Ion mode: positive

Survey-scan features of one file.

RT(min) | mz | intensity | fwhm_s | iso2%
3.63 | 706.017 | 9.1e3 | 2 | -
3.63 | 233.199 | 7.4e3 | 3 | -
3.64 | 745.887 | 1.1e4 | 2 | -
3.64 | 736.399 | 6.2e4 | 2 | -
3.64 | 736.652 | 5.5e4 | 2 | -
3.64 | 736.149 | 3.6e4 | 2 | -
3.64 | 709.446 | 2.7e4 | 2 | -
3.64 | 478.975 | 2.2e4 | 2 | -
3.64 | 480.624 | 2.0e4 | 2 | -
3.64 | 786.424 | 1.5e4 | 2 | -
3.64 | 711.924 | 1.2e4 | 2 | -
3.64 | 473.303 | 1.1e4 | 3 | -
3.64 | 596.911 | 9.5e3 | 2 | -
3.64 | 597.112 | 8.2e3 | 2 | -
3.64 | 766.095 | 6.7e3 | 2 | -
3.64 | 981.190 | 6.5e3 | 2 | -
3.64 | 745.635 | 6.5e3 | 2 | -
3.64 | 474.954 | 6.3e3 | 1 | -
3.65 | 788.935 | 1.6e4 | 2 | -
3.65 | 788.683 | 9.2e3 | 2 | -
3.65 | 441.246 | 1.4e4 | 5 | -
3.66 | 493.652 | 2.6e4 | 2 | -
3.66 | 731.458 | 2.4e4 | 2 | -
3.66 | 733.933 | 1.2e4 | 2 | -
3.66 | 488.310 | 8.3e3 | 2 | -
3.66 | 495.301 | 1.9e4 | 2 | -
3.66 | 496.949 | 6.1e3 | 1 | -
3.68 | 508.327 | 3.1e4 | 2 | -
3.68 | 509.979 | 2.2e4 | 2 | -
3.68 | 753.469 | 2.0e4 | 2 | -
3.68 | 184.002 | 1.4e4 | 103 | -
3.68 | 711.398 | 1.4e4 | 2 | -
3.68 | 502.651 | 1.1e4 | 2 | -
3.68 | 755.948 | 9.9e3 | 2 | -
3.68 | 511.627 | 7.2e3 | 2 | -
3.68 | 562.267 | 1.1e4 | 2 | -
3.69 | 736.703 | 2.1e4 | 2 | -
3.69 | 562.517 | 1.5e4 | 2 | -
3.69 | 749.354 | 1.3e4 | 2 | -
3.69 | 744.367 | 9.8e3 | 2 | -
3.69 | 239.966 | 8.0e3 | 82 | -
3.69 | 744.699 | 6.4e3 | 2 | -
3.70 | 523.001 | 3.3e4 | 2 | -
3.70 | 524.652 | 2.7e4 | 2 | -
3.70 | 775.481 | 1.9e4 | 2 | -
3.70 | 517.327 | 1.2e4 | 2 | -
3.70 | 141.000 | 8.5e3 | 102 | -
3.70 | 526.305 | 8.3e3 | 1 | -
3.71 | 777.956 | 6.9e3 | 2 | -
3.72 | 537.676 | 3.6e4 | 2 | -
3.72 | 539.328 | 2.5e4 | 2 | -
3.72 | 797.496 | 1.7e4 | 2 | -
3.72 | 532.001 | 9.9e3 | 2 | -
3.72 | 799.974 | 8.2e3 | 2 | -
3.72 | 870.108 | 6.2e3 | 2 | -
3.73 | 857.463 | 5.2e4 | 2 | -
3.73 | 653.087 | 2.3e4 | 2 | -
3.73 | 643.599 | 1.6e4 | 2 | -
3.73 | 652.837 | 1.6e4 | 2 | -
3.73 | 643.348 | 1.1e4 | 2 | -
3.73 | 522.673 | 9.1e3 | 2 | -
3.73 | 818.783 | 8.6e3 | 2 | -
3.73 | 522.471 | 6.9e3 | 2 | -
3.73 | 819.508 | 1.5e4 | 2 | -
3.73 | 822.492 | 7.4e3 | 2 | -
3.74 | 552.353 | 3.9e4 | 2 | -
3.74 | 554.002 | 2.6e4 | 2 | -
3.74 | 546.678 | 9.8e3 | 2 | -
3.75 | 197.173 | 1.2e4 | 220 | -
3.75 | 567.030 | 4.0e4 | 2 | -
3.75 | 568.678 | 3.1e4 | 2 | -
3.75 | 841.521 | 1.4e4 | 2 | -
3.75 | 561.353 | 9.3e3 | 2 | -
3.75 | 843.996 | 6.5e3 | 2 | -
3.75 | 771.373 | 6.1e3 | 2 | -
3.76 | 123.040 | 1.3e4 | 128 | -
3.76 | 866.013 | 7.2e3 | 2 | -
3.77 | 581.702 | 4.3e4 | 2 | -
3.77 | 583.352 | 2.8e4 | 2 | -
3.77 | 773.417 | 1.6e4 | 2 | -
3.77 | 863.537 | 1.3e4 | 2 | -
3.77 | 576.027 | 8.7e3 | 2 | -
3.77 | 914.295 | 1.7e4 | 2 | -
3.77 | 773.165 | 1.6e4 | 3 | -
3.77 | 913.890 | 1.5e4 | 2 | -
3.77 | 761.750 | 1.4e4 | 3 | -
3.77 | 914.497 | 1.0e4 | 2 | -
3.77 | 913.693 | 6.8e3 | 2 | -
3.78 | 596.377 | 3.9e4 | 2 | -
3.78 | 598.030 | 2.6e4 | 2 | -
3.78 | 914.099 | 1.7e4 | 3 | -
3.78 | 761.585 | 1.3e4 | 15 | -
3.78 | 81.520 | 1.4e4 | 79 | -
3.78 | 255.945 | 1.3e4 | 10 | -
3.78 | 885.547 | 1.2e4 | 2 | -
3.78 | 590.705 | 7.7e3 | 2 | -
3.78 | 158.960 | 7.5e3 | 58 | -
3.79 | 611.057 | 3.7e4 | 2 | -
3.79 | 612.707 | 2.6e4 | 2 | -
3.79 | 385.148 | 1.6e4 | 2 | -
